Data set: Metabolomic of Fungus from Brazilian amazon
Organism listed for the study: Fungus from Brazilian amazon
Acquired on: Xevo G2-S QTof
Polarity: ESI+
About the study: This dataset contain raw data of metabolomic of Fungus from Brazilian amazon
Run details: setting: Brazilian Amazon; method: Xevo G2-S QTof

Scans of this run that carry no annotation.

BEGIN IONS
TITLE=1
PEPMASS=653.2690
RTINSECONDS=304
653.274 100
638.231 1
637.233 2
593.258 1
577.202 1
529.253 1
346.130 1
248.129 1
END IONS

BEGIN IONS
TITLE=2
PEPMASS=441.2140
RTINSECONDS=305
193.088 17
175.076 29
147.080 40
141.959 16
130.008 36
128.062 16
125.986 44
123.079 19
123.045 16
121.099 20
121.066 18
120.024 50
119.085 89
118.066 27
117.069 22
112.017 17
111.041 33
111.021 49
110.021 50
107.085 28
105.070 39
102.033 100
END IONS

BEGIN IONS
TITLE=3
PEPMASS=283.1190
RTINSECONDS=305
283.117 100
267.194 31
265.180 6
265.105 10
251.086 3
250.188 4
249.186 19
239.120 3
238.117 11
237.112 78
219.103 4
END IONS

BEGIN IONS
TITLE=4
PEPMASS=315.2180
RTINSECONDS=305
279.197 40
279.080 9
278.183 10
261.191 11
209.156 16
207.178 14
181.161 13
179.178 9
163.149 22
155.143 60
149.098 11
145.101 17
143.072 100
137.133 23
135.115 10
133.101 10
127.113 17
125.060 38
123.120 13
115.040 17
113.097 39
111.083 12
END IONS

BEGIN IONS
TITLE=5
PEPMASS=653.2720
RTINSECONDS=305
541.184 14
523.165 10
488.206 12
477.177 10
442.179 10
423.151 11
405.172 12
352.130 13
347.134 11
346.131 78
329.129 11
329.119 17
328.119 100
295.090 10
269.109 22
268.099 38
260.132 11
249.129 11
248.129 44
241.113 18
230.121 35
109.102 10
END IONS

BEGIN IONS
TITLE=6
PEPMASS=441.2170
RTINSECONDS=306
441.214 100
425.306 9
423.240 6
406.199 7
405.192 44
387.181 9
380.181 8
379.176 22
353.162 6
232.125 6
231.123 44
193.089 7
181.087 11
175.075 45
125.986 5
120.025 10
119.088 6
112.019 10
111.040 6
111.021 15
110.021 15
102.034 32
END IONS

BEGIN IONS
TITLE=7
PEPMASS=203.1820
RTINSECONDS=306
203.182 44
175.145 9
161.131 75
160.124 10
159.113 9
149.131 9
148.122 18
147.147 7
147.116 71
146.107 9
145.102 70
143.084 10
135.116 10
134.103 13
133.101 93
133.066 7
121.102 22
119.085 100
117.073 9
109.101 12
107.087 9
105.070 33
END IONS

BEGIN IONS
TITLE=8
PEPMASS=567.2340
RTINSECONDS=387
525.206 31
508.204 34
507.199 78
491.202 40
490.192 55
489.188 100
479.204 43
471.175 44
461.192 69
447.178 30
447.142 33
409.125 33
401.136 29
395.109 45
393.129 67
391.116 32
379.116 55
377.132 31
365.135 37
259.094 43
243.101 31
231.101 35
END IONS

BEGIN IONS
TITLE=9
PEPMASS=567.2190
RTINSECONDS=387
401.139 57
387.123 65
377.137 63
377.104 61
375.123 67
365.140 61
363.120 76
351.122 56
349.142 73
349.109 86
337.071 70
335.088 55
334.081 50
333.076 50
325.106 56
325.069 58
321.113 53
309.077 84
299.056 65
293.083 56
271.061 67
231.101 100
END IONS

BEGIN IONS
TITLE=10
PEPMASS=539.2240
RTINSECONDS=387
539.224 100
525.205 1
525.187 1
524.222 1
523.285 1
523.221 1
522.219 10
521.213 21
509.207 1
504.210 2
503.201 4
501.172 1
493.214 2
485.192 1
479.206 2
477.217 1
443.177 1
425.154 1
407.150 2
407.137 1
389.133 1
379.153 1
END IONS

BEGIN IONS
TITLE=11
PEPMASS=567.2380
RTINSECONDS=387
549.207 19
526.212 22
525.208 62
509.210 22
508.204 40
507.198 100
491.202 24
490.193 30
489.189 71
480.207 14
479.204 32
471.175 21
461.194 20
455.132 23
411.141 12
397.121 11
395.145 15
395.110 10
394.133 9
393.130 22
111.019 20
102.033 25
END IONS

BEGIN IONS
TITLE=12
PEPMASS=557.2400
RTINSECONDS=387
503.199 29
433.195 34
407.144 57
406.134 27
390.143 32
389.135 46
383.148 40
379.150 52
365.133 100
363.159 26
347.124 63
337.138 57
335.129 35
323.125 34
319.129 44
311.090 33
309.144 33
309.072 52
293.076 35
283.094 36
269.078 27
115.075 76
END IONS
